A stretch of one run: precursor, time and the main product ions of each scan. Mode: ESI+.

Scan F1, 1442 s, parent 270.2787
m/z (Th) | Intensity
270.280 | 100
260.914 | 18
214.917 | 11
219.074 | 11
174.988 | 10
152.004 | 10
263.122 | 10
194.907 | 9
56.009 | 9
212.919 | 9
102.092 | 8
255.118 | 8
261.914 | 8
248.898 | 8
251.040 | 8
88.074 | 8
199.904 | 8
208.972 | 8
232.124 | 8
116.930 | 8
226.942 | 8
192.971 | 8

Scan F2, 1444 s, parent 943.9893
m/z (Th) | Intensity
943.989 | 100
423.370 | 20
860.424 | 16
671.479 | 16
555.346 | 15
147.060 | 15
359.218 | 15
835.911 | 14
234.190 | 13
895.874 | 12
318.058 | 12
686.702 | 12
295.235 | 11
377.119 | 11
420.052 | 11
829.386 | 11
249.209 | 11
545.170 | 11
585.820 | 11
631.376 | 11
816.952 | 11
940.451 | 11

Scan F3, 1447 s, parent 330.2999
m/z (Th) | Intensity
330.298 | 100
270.279 | 41
268.256 | 38
302.694 | 38
294.219 | 33
161.064 | 30
290.012 | 30
293.235 | 29
305.885 | 28
95.048 | 28
237.902 | 28
216.945 | 27
239.048 | 27
276.049 | 27
260.910 | 26
179.047 | 25
135.002 | 25
108.047 | 24
188.071 | 24
153.058 | 24
278.806 | 24
105.076 | 23

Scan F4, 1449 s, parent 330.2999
m/z (Th) | Intensity
330.298 | 100
167.068 | 30
268.269 | 25
177.054 | 24
244.024 | 23
276.979 | 23
268.310 | 21
204.011 | 21
263.122 | 21
208.067 | 20
133.066 | 20
178.927 | 20
242.901 | 20
284.076 | 19
270.922 | 19
285.112 | 19
321.165 | 19
196.036 | 18
201.002 | 18
269.925 | 18
233.891 | 17
263.909 | 17

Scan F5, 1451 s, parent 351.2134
m/z (Th) | Intensity
351.216 | 100
179.033 | 71
349.200 | 54
308.913 | 38
299.093 | 35
297.889 | 33
302.900 | 31
313.791 | 31
318.104 | 31
123.120 | 30
255.122 | 30
290.897 | 30
224.027 | 29
309.171 | 28
349.277 | 28
246.891 | 26
320.886 | 26
238.175 | 25
289.031 | 24
145.084 | 24
193.018 | 24
155.988 | 23

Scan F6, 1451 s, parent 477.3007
m/z (Th) | Intensity
477.304 | 100
249.087 | 24
419.082 | 23
455.708 | 22
394.850 | 21
457.119 | 21
305.079 | 21
185.134 | 21
387.204 | 20
182.110 | 19
436.071 | 19
439.216 | 19
419.970 | 19
226.008 | 19
283.244 | 19
410.217 | 19
247.173 | 18
298.748 | 18
373.132 | 18
221.080 | 18
240.067 | 18
450.167 | 18

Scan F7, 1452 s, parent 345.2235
m/z (Th) | Intensity
345.225 | 100
305.955 | 17
292.031 | 15
178.125 | 15
343.134 | 15
214.081 | 14
305.364 | 14
201.081 | 13
248.936 | 13
322.907 | 13
340.147 | 13
279.903 | 13
318.029 | 13
158.991 | 13
290.900 | 13
223.893 | 12
324.098 | 12
343.077 | 11
239.913 | 11
258.094 | 11
261.853 | 11
338.107 | 11

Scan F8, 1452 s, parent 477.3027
m/z (Th) | Intensity
477.305 | 100
264.030 | 24
261.112 | 22
432.444 | 19
340.911 | 19
400.789 | 19
451.734 | 19
224.101 | 18
265.859 | 18
225.004 | 18
377.211 | 18
434.179 | 18
428.824 | 17
196.075 | 17
332.172 | 17
431.799 | 17
244.961 | 16
257.028 | 16
128.988 | 16
304.846 | 16
333.170 | 16
451.180 | 16

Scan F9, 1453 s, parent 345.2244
m/z (Th) | Intensity
345.225 | 100
285.152 | 19
306.147 | 16
314.224 | 15
284.867 | 14
134.103 | 14
167.071 | 14
182.075 | 14
333.046 | 13
305.055 | 13
270.104 | 13
267.089 | 12
270.154 | 12
273.258 | 12
274.878 | 12
307.059 | 12
194.050 | 12
258.798 | 12
123.052 | 12
252.018 | 12
178.011 | 11
281.853 | 11

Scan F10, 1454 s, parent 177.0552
m/z (Th) | Intensity
173.050 | 100
105.031 | 70
157.047 | 70
161.071 | 67
156.966 | 64
120.956 | 59
130.998 | 58
124.031 | 56
104.061 | 53
115.982 | 53
126.004 | 53
155.107 | 52
174.979 | 52
134.945 | 50
126.042 | 49
153.970 | 49
115.020 | 48
149.013 | 48
54.920 | 46
79.025 | 45
144.971 | 45
171.975 | 42

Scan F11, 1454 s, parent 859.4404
m/z (Th) | Intensity
859.445 | 100
846.166 | 38
702.252 | 35
810.200 | 35
683.229 | 34
692.870 | 34
845.617 | 34
284.068 | 31
638.160 | 31
259.063 | 30
623.384 | 30
424.830 | 29
479.377 | 29
704.209 | 29
780.484 | 29
480.366 | 28
852.217 | 28
327.045 | 27
344.117 | 27
762.343 | 27
699.351 | 26
624.383 | 25

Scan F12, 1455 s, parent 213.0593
m/z (Th) | Intensity
204.054 | 100
125.982 | 65
166.958 | 45
124.972 | 42
202.102 | 42
203.140 | 42
209.946 | 41
213.060 | 41
163.962 | 40
175.931 | 40
200.947 | 40
88.959 | 40
142.981 | 39
177.017 | 38
184.091 | 38
134.036 | 37
152.974 | 37
189.000 | 37
202.947 | 37
126.008 | 36
149.052 | 35
173.930 | 35

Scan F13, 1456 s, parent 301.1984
m/z (Th) | Intensity
301.198 | 100
212.919 | 29
246.089 | 19
175.114 | 16
227.023 | 16
263.177 | 16
171.017 | 16
257.201 | 16
260.917 | 16
273.117 | 16
189.030 | 15
236.925 | 15
116.069 | 15
190.040 | 15
271.066 | 15
299.085 | 14
223.117 | 14
232.865 | 14
245.001 | 14
292.885 | 14
235.909 | 14
179.031 | 13

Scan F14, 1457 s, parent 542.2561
m/z (Th) | Intensity
507.497 | 100
507.992 | 67
498.494 | 65
510.001 | 50
446.866 | 42
499.002 | 41
437.239 | 41
519.004 | 35
508.493 | 30
390.259 | 28
415.191 | 27
500.912 | 27
339.990 | 27
457.679 | 27
480.483 | 27
265.130 | 26
438.212 | 26
201.019 | 25
517.495 | 25
169.002 | 25
200.042 | 25
498.582 | 25

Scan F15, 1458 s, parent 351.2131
m/z (Th) | Intensity
351.216 | 100
349.199 | 62
179.036 | 47
269.073 | 33
242.111 | 31
291.797 | 31
303.369 | 30
235.949 | 29
245.886 | 29
186.965 | 29
287.110 | 28
248.943 | 28
283.033 | 28
312.373 | 28
316.287 | 27
133.066 | 27
147.115 | 26
131.084 | 26
229.077 | 26
344.715 | 26
345.243 | 26
349.247 | 25

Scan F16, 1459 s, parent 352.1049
m/z (Th) | Intensity
352.108 | 100
179.033 | 70
242.904 | 44
323.233 | 41
338.071 | 40
271.077 | 38
172.025 | 37
341.025 | 36
161.065 | 35
253.245 | 35
250.033 | 34
338.100 | 34
89.081 | 33
91.025 | 33
309.102 | 33
314.291 | 33
337.055 | 33
190.993 | 33
249.006 | 33
343.151 | 33
177.992 | 32
243.028 | 32

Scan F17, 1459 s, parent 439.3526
m/z (Th) | Intensity
427.214 | 100
261.026 | 73
391.137 | 73
429.204 | 70
191.174 | 67
415.061 | 62
336.945 | 58
149.132 | 53
394.056 | 53
400.451 | 52
380.060 | 51
381.170 | 51
176.032 | 50
400.833 | 48
361.866 | 47
190.136 | 47
292.099 | 47
427.719 | 46
335.050 | 45
378.867 | 45
156.991 | 44
275.984 | 44

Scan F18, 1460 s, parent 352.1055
m/z (Th) | Intensity
123.046 | 100
179.033 | 61
197.079 | 56
290.894 | 46
223.097 | 43
311.017 | 37
263.810 | 31
273.025 | 31
291.893 | 31
321.048 | 31
342.161 | 31
303.082 | 30
309.105 | 29
288.044 | 28
295.840 | 28
299.096 | 28
333.145 | 28
230.932 | 28
279.980 | 28
269.073 | 27
345.025 | 27
349.302 | 27

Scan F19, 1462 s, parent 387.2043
m/z (Th) | Intensity
387.203 | 100
260.917 | 75
355.766 | 72
333.326 | 71
340.037 | 71
360.871 | 71
367.368 | 69
225.106 | 67
354.143 | 67
365.241 | 66
253.922 | 61
305.045 | 59
364.893 | 59
282.874 | 58
301.032 | 58
346.904 | 58
106.956 | 56
186.123 | 56
270.968 | 56
319.965 | 55
322.400 | 55
331.658 | 55

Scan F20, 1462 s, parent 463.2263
m/z (Th) | Intensity
428.340 | 100
446.861 | 84
385.973 | 75
306.119 | 63
423.241 | 63
427.919 | 62
446.354 | 62
374.143 | 56
430.750 | 56
371.896 | 55
389.074 | 55
421.500 | 55
451.717 | 55
147.120 | 54
360.984 | 54
398.459 | 54
197.082 | 53
314.179 | 53
456.703 | 53
288.085 | 52
386.149 | 52
409.158 | 52

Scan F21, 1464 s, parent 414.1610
m/z (Th) | Intensity
387.211 | 100
211.064 | 59
388.209 | 45
266.013 | 35
411.275 | 33
255.093 | 32
247.091 | 31
351.190 | 31
301.103 | 30
289.028 | 29
239.113 | 28
167.042 | 27
235.128 | 27
389.682 | 26
405.261 | 26
250.121 | 26
369.197 | 26
292.837 | 25
241.107 | 25
199.064 | 24
273.094 | 24
294.275 | 24

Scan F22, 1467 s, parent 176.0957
m/z (Th) | Intensity
156.970 | 100
166.023 | 83
170.967 | 81
120.952 | 77
154.949 | 77
155.075 | 77
164.974 | 75
164.079 | 72
131.093 | 71
152.962 | 70
158.007 | 70
161.013 | 70
112.990 | 68
129.061 | 68
116.975 | 67
134.077 | 67
138.960 | 67
145.948 | 65
159.985 | 65
89.085 | 62
105.070 | 62
127.949 | 62

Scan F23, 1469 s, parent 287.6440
m/z (Th) | Intensity
198.973 | 100
222.909 | 85
257.095 | 74
152.156 | 71
236.035 | 68
269.122 | 68
184.072 | 62
244.939 | 61
106.090 | 59
278.129 | 59
224.104 | 58
266.073 | 58
118.922 | 57
222.078 | 57
129.009 | 55
233.059 | 53
267.916 | 52
270.850 | 52
167.050 | 48
152.017 | 47
136.934 | 46
221.137 | 46

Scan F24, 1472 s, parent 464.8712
m/z (Th) | Intensity
446.346 | 100
412.207 | 64
387.217 | 60
231.021 | 49
339.104 | 48
420.504 | 44
422.227 | 43
110.036 | 43
454.185 | 42
121.105 | 41
431.063 | 41
209.001 | 41
310.305 | 41
412.708 | 41
286.056 | 40
463.154 | 40
414.148 | 38
339.865 | 38
447.171 | 38
186.992 | 37
353.354 | 37
359.229 | 37

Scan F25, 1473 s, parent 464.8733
m/z (Th) | Intensity
412.212 | 100
374.855 | 39
314.965 | 35
229.077 | 35
423.724 | 35
415.199 | 34
446.341 | 34
323.801 | 33
412.706 | 33
360.867 | 33
433.831 | 33
403.217 | 32
172.950 | 32
429.863 | 32
435.880 | 32
387.201 | 31
148.007 | 30
424.203 | 30
427.187 | 30
347.090 | 29
413.219 | 29
158.991 | 29

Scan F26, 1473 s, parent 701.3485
m/z (Th) | Intensity
701.347 | 100
525.322 | 69
699.425 | 67
474.975 | 45
561.686 | 44
627.120 | 41
363.194 | 39
203.185 | 38
586.754 | 38
692.457 | 38
492.711 | 36
121.068 | 35
282.940 | 34
481.345 | 34
443.210 | 34
523.680 | 34
424.093 | 33
337.972 | 32
367.208 | 32
373.201 | 32
699.348 | 32
333.061 | 31

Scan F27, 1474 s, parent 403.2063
m/z (Th) | Intensity
349.188 | 100
377.176 | 60
232.149 | 49
355.192 | 43
368.795 | 43
183.048 | 41
379.671 | 41
252.100 | 40
380.172 | 39
160.126 | 38
234.153 | 38
222.974 | 37
339.876 | 37
376.173 | 37
288.963 | 36
368.162 | 36
374.051 | 35
368.879 | 35
249.093 | 34
382.281 | 34
135.139 | 34
319.145 | 32

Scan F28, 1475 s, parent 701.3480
m/z (Th) | Intensity
701.352 | 100
525.325 | 63
439.339 | 50
549.773 | 50
611.307 | 46
269.082 | 43
553.477 | 40
173.134 | 38
619.091 | 37
396.361 | 36
446.154 | 36
405.353 | 36
199.027 | 34
699.046 | 34
230.201 | 33
418.187 | 33
414.729 | 32
614.784 | 32
645.770 | 32
697.853 | 31
188.074 | 31
207.070 | 31

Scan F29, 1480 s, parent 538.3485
m/z (Th) | Intensity
272.292 | 100
269.075 | 85
498.491 | 69
507.495 | 56
184.073 | 40
432.821 | 39
219.018 | 35
490.176 | 35
261.037 | 35
105.068 | 34
481.321 | 34
275.195 | 34
452.809 | 33
453.829 | 33
185.010 | 33
220.026 | 33
379.169 | 33
518.953 | 33
147.115 | 32
494.806 | 31
521.327 | 31
95.011 | 30

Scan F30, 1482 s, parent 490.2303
m/z (Th) | Intensity
464.872 | 100
332.863 | 96
466.864 | 81
428.848 | 75
429.853 | 61
447.879 | 61
476.728 | 60
361.680 | 59
114.064 | 55
470.763 | 55
475.145 | 54
333.784 | 53
348.035 | 53
392.991 | 53
226.987 | 52
403.141 | 52
190.166 | 50
464.107 | 50
209.021 | 49
417.467 | 49
135.079 | 48
147.043 | 47

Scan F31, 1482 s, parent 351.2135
m/z (Th) | Intensity
351.217 | 100
170.923 | 47
232.940 | 41
305.239 | 39
335.206 | 39
302.877 | 38
219.127 | 37
307.181 | 37
282.926 | 35
148.989 | 35
250.184 | 34
265.055 | 34
300.897 | 34
312.380 | 34
329.900 | 34
265.992 | 34
249.012 | 33
283.060 | 33
349.197 | 32
259.012 | 30
323.701 | 30
214.162 | 30

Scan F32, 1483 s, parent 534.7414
m/z (Th) | Intensity
511.019 | 100
426.460 | 78
311.214 | 69
311.045 | 68
446.335 | 66
485.265 | 64
181.124 | 63
347.071 | 62
512.748 | 60
279.046 | 59
532.176 | 59
104.108 | 58
365.073 | 58
480.780 | 57
332.673 | 56
449.092 | 56
125.137 | 55
184.072 | 55
285.229 | 55
447.084 | 55
304.935 | 54
360.184 | 53

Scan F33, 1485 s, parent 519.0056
m/z (Th) | Intensity
250.178 | 100
507.502 | 69
507.997 | 56
478.089 | 38
472.418 | 37
498.492 | 36
353.175 | 32
411.342 | 31
344.077 | 31
250.991 | 30
300.897 | 30
409.174 | 29
424.819 | 29
507.229 | 29
180.063 | 28
407.715 | 28
478.568 | 28
468.182 | 26
502.450 | 26
103.956 | 26
187.156 | 26
146.111 | 25

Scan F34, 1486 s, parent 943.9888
m/z (Th) | Intensity
943.985 | 100
439.357 | 97
615.382 | 57
633.408 | 43
219.184 | 41
129.054 | 36
421.343 | 32
441.366 | 32
598.364 | 31
245.187 | 27
440.358 | 27
795.460 | 24
135.115 | 24
159.032 | 24
215.189 | 24
310.123 | 23
195.171 | 22
109.029 | 22
121.101 | 21
246.191 | 21
473.226 | 21
549.405 | 21

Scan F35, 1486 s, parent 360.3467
m/z (Th) | Intensity
360.347 | 100
329.892 | 36
349.703 | 34
290.914 | 31
345.894 | 30
351.208 | 30
311.256 | 29
271.925 | 29
147.089 | 28
309.921 | 28
281.033 | 27
351.864 | 27
330.959 | 26
299.037 | 25
224.075 | 25
136.123 | 24
322.897 | 24
298.304 | 24
317.087 | 23
269.102 | 23
275.737 | 23
187.077 | 22

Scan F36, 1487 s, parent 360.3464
m/z (Th) | Intensity
360.348 | 100
177.049 | 16
336.886 | 15
278.863 | 14
328.877 | 14
294.122 | 13
209.116 | 13
314.866 | 12
310.085 | 12
311.898 | 12
320.069 | 12
338.890 | 12
215.095 | 12
231.964 | 12
339.099 | 12
317.147 | 11
345.968 | 11
134.059 | 11
138.992 | 11
206.879 | 11
327.887 | 11
173.117 | 10

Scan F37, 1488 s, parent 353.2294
m/z (Th) | Intensity
353.227 | 100
351.212 | 35
300.952 | 31
312.025 | 28
334.878 | 28
294.108 | 27
300.018 | 27
203.072 | 26
221.048 | 25
247.999 | 25
145.065 | 25
241.076 | 25
225.073 | 24
329.883 | 24
338.885 | 24
173.010 | 24
230.929 | 24
277.858 | 24
307.903 | 23
180.971 | 23
212.917 | 23
251.917 | 23

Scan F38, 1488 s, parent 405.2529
m/z (Th) | Intensity
405.249 | 100
341.241 | 50
251.923 | 49
214.920 | 48
364.861 | 48
375.198 | 48
298.202 | 47
349.201 | 47
321.123 | 44
232.934 | 43
277.970 | 43
310.909 | 43
330.872 | 43
339.227 | 43
346.854 | 43
178.122 | 42
403.202 | 41
194.120 | 40
330.919 | 40
390.354 | 39
206.059 | 38
309.042 | 38

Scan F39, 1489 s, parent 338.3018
m/z (Th) | Intensity
338.301 | 100
277.897 | 29
276.909 | 26
291.916 | 24
314.884 | 23
254.879 | 21
276.758 | 21
236.867 | 21
296.128 | 19
275.855 | 19
318.061 | 19
280.153 | 19
320.877 | 19
336.217 | 19
88.995 | 18
177.094 | 18
278.043 | 18
320.998 | 17
308.895 | 17
270.932 | 16
286.120 | 16
317.930 | 16

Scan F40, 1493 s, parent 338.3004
m/z (Th) | Intensity
338.303 | 100
294.920 | 33
258.897 | 25
141.059 | 21
171.142 | 20
269.994 | 20
292.902 | 19
293.914 | 18
160.043 | 17
245.871 | 17
309.914 | 16
288.886 | 16
287.020 | 16
302.028 | 16
308.892 | 16
265.036 | 15
295.912 | 15
112.085 | 15
166.832 | 15
202.084 | 15
227.992 | 15
249.166 | 14

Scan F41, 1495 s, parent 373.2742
m/z (Th) | Intensity
355.265 | 100
373.276 | 55
354.890 | 53
356.268 | 39
254.202 | 27
185.132 | 24
160.114 | 24
226.783 | 23
239.180 | 21
297.025 | 21
285.862 | 21
353.265 | 21
160.031 | 21
159.118 | 20
284.981 | 20
145.102 | 20
331.836 | 19
336.121 | 19
172.135 | 19
330.045 | 19
353.089 | 19
287.114 | 18

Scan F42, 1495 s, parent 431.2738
m/z (Th) | Intensity
431.278 | 100
429.196 | 17
411.863 | 17
212.078 | 16
369.912 | 16
243.084 | 16
343.903 | 16
418.029 | 16
337.081 | 15
348.893 | 15
370.850 | 15
319.013 | 15
219.018 | 14
390.881 | 14
268.274 | 14
318.895 | 13
382.795 | 13
414.490 | 13
414.843 | 13
416.347 | 13
195.116 | 13
359.222 | 13

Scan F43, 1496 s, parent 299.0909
m/z (Th) | Intensity
299.091 | 100
256.069 | 24
284.071 | 20
248.941 | 15
214.913 | 14
230.935 | 13
282.283 | 12
258.904 | 12
254.119 | 11
267.056 | 11
197.062 | 10
234.102 | 10
289.899 | 10
167.030 | 10
200.166 | 10
228.075 | 10
233.132 | 10
285.119 | 10
243.109 | 10
170.014 | 10
241.923 | 10
183.080 | 10

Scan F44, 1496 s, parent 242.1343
m/z (Th) | Intensity
233.130 | 100
242.135 | 77
206.116 | 67
221.928 | 59
215.127 | 46
221.113 | 40
129.067 | 38
203.103 | 38
136.051 | 38
182.086 | 38
193.110 | 36
221.057 | 36
123.028 | 34
220.088 | 34
105.074 | 33
151.052 | 33
169.092 | 33
201.087 | 33
197.110 | 32
212.913 | 32
196.103 | 31
155.976 | 30

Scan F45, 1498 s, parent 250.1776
m/z (Th) | Intensity
250.178 | 100
234.951 | 52
186.916 | 23
216.941 | 18
144.912 | 17
143.891 | 16
224.128 | 16
212.089 | 15
105.072 | 14
198.932 | 14
242.139 | 13
246.242 | 13
122.926 | 13
123.041 | 12
182.911 | 12
198.921 | 12
171.978 | 12
227.290 | 12
134.945 | 12
138.964 | 12
173.073 | 12
222.087 | 12

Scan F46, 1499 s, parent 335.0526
m/z (Th) | Intensity
335.051 | 100
294.922 | 22
333.204 | 21
320.297 | 16
119.052 | 16
291.916 | 16
232.167 | 16
252.113 | 15
332.658 | 15
171.064 | 14
175.172 | 14
296.895 | 14
321.304 | 14
282.198 | 14
255.062 | 14
223.052 | 13
286.104 | 13
295.102 | 13
309.094 | 13
320.015 | 13
333.199 | 13
108.092 | 13

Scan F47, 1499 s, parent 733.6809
m/z (Th) | Intensity
563.261 | 100
563.757 | 63
481.081 | 52
554.255 | 46
424.362 | 44
155.008 | 41
532.153 | 41
313.055 | 40
485.072 | 39
306.930 | 39
449.193 | 39
715.662 | 38
377.057 | 37
126.051 | 37
408.370 | 36
475.249 | 36
443.190 | 35
359.693 | 34
492.195 | 34
355.258 | 33
578.306 | 33
153.995 | 33

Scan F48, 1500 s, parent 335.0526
m/z (Th) | Intensity
335.052 | 100
276.909 | 17
312.931 | 15
320.294 | 11
312.900 | 10
333.205 | 9
290.233 | 8
126.060 | 8
95.085 | 7
249.916 | 7
215.144 | 7
299.271 | 7
332.941 | 7
236.047 | 7
197.074 | 7
198.030 | 7
225.139 | 7
133.112 | 7
288.926 | 6
153.002 | 6
317.090 | 6
304.888 | 6

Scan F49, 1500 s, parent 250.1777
m/z (Th) | Intensity
250.177 | 100
155.921 | 20
233.128 | 20
234.951 | 19
166.847 | 17
208.929 | 17
215.947 | 15
159.021 | 15
205.100 | 15
147.000 | 14
199.058 | 14
239.805 | 14
248.142 | 14
216.940 | 14
161.097 | 13
170.962 | 13
167.138 | 13
234.982 | 13
198.918 | 12
180.942 | 12
221.927 | 12
162.996 | 12

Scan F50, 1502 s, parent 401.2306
m/z (Th) | Intensity
401.231 | 100
355.261 | 42
243.146 | 28
216.096 | 27
345.099 | 23
351.047 | 23
251.009 | 22
362.089 | 22
199.072 | 21
373.180 | 21
381.857 | 21
310.046 | 20
220.067 | 20
252.141 | 20
322.671 | 20
366.214 | 20
290.890 | 20
300.866 | 20
311.905 | 20
351.849 | 20
135.116 | 19
318.090 | 19

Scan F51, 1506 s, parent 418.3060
m/z (Th) | Intensity
418.307 | 100
415.219 | 24
285.001 | 23
359.094 | 23
156.076 | 23
355.127 | 22
385.032 | 22
121.026 | 22
110.072 | 21
198.072 | 20
201.993 | 20
209.053 | 20
363.187 | 19
404.676 | 18
195.964 | 18
268.105 | 18
311.171 | 18
403.221 | 18
210.046 | 17
320.902 | 17
351.179 | 17
356.130 | 17

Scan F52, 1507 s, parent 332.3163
m/z (Th) | Intensity
332.316 | 100
299.904 | 22
317.210 | 22
234.951 | 21
65.929 | 21
318.100 | 21
191.050 | 19
280.038 | 19
290.907 | 18
295.902 | 18
252.037 | 18
274.186 | 18
314.304 | 18
126.098 | 17
294.122 | 17
118.088 | 17
195.138 | 17
148.843 | 17
259.086 | 17
298.875 | 17
161.092 | 16
280.903 | 16

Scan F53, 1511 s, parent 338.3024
m/z (Th) | Intensity
338.304 | 100
258.895 | 7
336.055 | 6
294.139 | 6
241.101 | 6
221.048 | 6
306.161 | 6
161.061 | 6
229.192 | 5
249.876 | 5
280.143 | 5
294.918 | 5
290.895 | 5
207.010 | 5
301.964 | 5
278.156 | 5
216.091 | 5
232.816 | 5
246.998 | 5
165.095 | 4
185.099 | 4
332.945 | 4

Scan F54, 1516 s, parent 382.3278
m/z (Th) | Intensity
382.323 | 100
364.044 | 50
315.039 | 44
331.133 | 38
253.112 | 35
286.922 | 35
162.945 | 33
354.866 | 33
233.907 | 32
285.932 | 32
98.973 | 30
321.929 | 30
340.874 | 30
343.110 | 29
353.908 | 29
256.834 | 28
332.216 | 28
340.364 | 28
351.375 | 28
286.016 | 28
207.030 | 27
364.861 | 27

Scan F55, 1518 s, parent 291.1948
m/z (Th) | Intensity
291.195 | 100
196.993 | 42
193.099 | 35
189.164 | 35
266.901 | 35
257.217 | 34
280.144 | 34
143.088 | 34
193.129 | 34
237.955 | 34
199.151 | 33
149.092 | 32
152.073 | 32
135.118 | 31
271.929 | 31
175.028 | 30
220.939 | 30
230.923 | 30
131.083 | 29
147.959 | 29
211.956 | 29
177.897 | 28

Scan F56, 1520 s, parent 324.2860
m/z (Th) | Intensity
324.288 | 100
322.275 | 19
272.884 | 17
271.096 | 16
290.901 | 15
207.125 | 14
242.945 | 14
252.913 | 14
255.017 | 14
243.022 | 13
281.890 | 13
308.221 | 13
101.952 | 13
147.048 | 13
151.001 | 12
197.054 | 12
263.886 | 12
289.914 | 12
93.038 | 11
209.110 | 11
221.039 | 11
234.887 | 11

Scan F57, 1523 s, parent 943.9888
m/z (Th) | Intensity
943.987 | 100
163.058 | 32
440.360 | 21
493.118 | 21
177.168 | 20
100.134 | 19
262.913 | 19
494.110 | 18
146.971 | 16
575.178 | 16
817.328 | 16
287.208 | 16
922.019 | 15
626.000 | 15
167.089 | 15
442.700 | 15
565.384 | 15
229.201 | 14
792.410 | 14
240.113 | 14
136.084 | 13
381.260 | 13

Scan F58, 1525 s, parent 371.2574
m/z (Th) | Intensity
272.295 | 100
259.115 | 42
354.897 | 32
322.022 | 31
312.376 | 31
338.225 | 30
198.969 | 29
208.125 | 29
243.175 | 28
294.279 | 28
318.094 | 28
321.390 | 27
328.900 | 27
343.044 | 27
273.293 | 26
340.885 | 26
216.140 | 26
368.880 | 25
348.942 | 24
365.416 | 24
105.070 | 24
123.090 | 24

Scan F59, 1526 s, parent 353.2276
m/z (Th) | Intensity
353.231 | 100
248.937 | 34
247.129 | 26
272.079 | 26
323.655 | 25
294.923 | 24
287.144 | 24
332.024 | 24
346.199 | 24
212.928 | 23
330.882 | 22
154.086 | 21
203.074 | 20
272.933 | 20
295.909 | 20
335.177 | 20
139.110 | 20
310.369 | 20
139.025 | 20
327.876 | 20
117.876 | 19
181.046 | 19

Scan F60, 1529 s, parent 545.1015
m/z (Th) | Intensity
498.492 | 100
480.477 | 80
507.496 | 76
489.982 | 60
499.011 | 59
181.012 | 56
428.861 | 56
543.280 | 51
508.235 | 49
454.940 | 48
150.970 | 47
219.089 | 47
477.393 | 47
517.003 | 47
499.494 | 47
351.197 | 46
504.230 | 46
252.976 | 45
397.848 | 44
161.135 | 43
177.054 | 43
493.520 | 43

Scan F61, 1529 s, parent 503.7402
m/z (Th) | Intensity
439.358 | 100
440.363 | 57
261.028 | 54
248.173 | 53
261.188 | 53
201.169 | 48
279.037 | 48
137.131 | 46
235.167 | 44
247.168 | 43
301.031 | 43
393.347 | 43
251.003 | 42
335.020 | 41
302.032 | 39
319.035 | 36
179.109 | 35
365.043 | 34
430.788 | 34
192.066 | 34
467.348 | 32
278.936 | 31

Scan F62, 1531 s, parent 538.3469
m/z (Th) | Intensity
184.074 | 100
498.492 | 74
507.510 | 55
498.593 | 55
104.107 | 50
536.339 | 48
520.330 | 35
293.873 | 24
449.177 | 24
435.046 | 23
538.346 | 23
428.912 | 22
433.968 | 22
505.504 | 22
479.090 | 22
403.841 | 21
450.527 | 21
492.005 | 21
83.103 | 20
516.225 | 20
121.079 | 19
285.115 | 18

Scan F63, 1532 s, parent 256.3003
m/z (Th) | Intensity
256.299 | 100
234.945 | 28
198.914 | 26
252.944 | 24
212.922 | 16
236.941 | 15
102.918 | 13
217.946 | 13
238.117 | 13
154.942 | 13
162.988 | 13
235.949 | 13
125.024 | 12
213.994 | 12
232.924 | 12
232.968 | 12
246.985 | 12
249.944 | 12
226.927 | 12
224.015 | 12
231.922 | 12
239.928 | 12

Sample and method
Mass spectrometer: maXis
Run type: medium control
Material: plant feed
Dose: 10 mg per 100 uL
Title: Autism MIA mouse model 20140808
MassIVE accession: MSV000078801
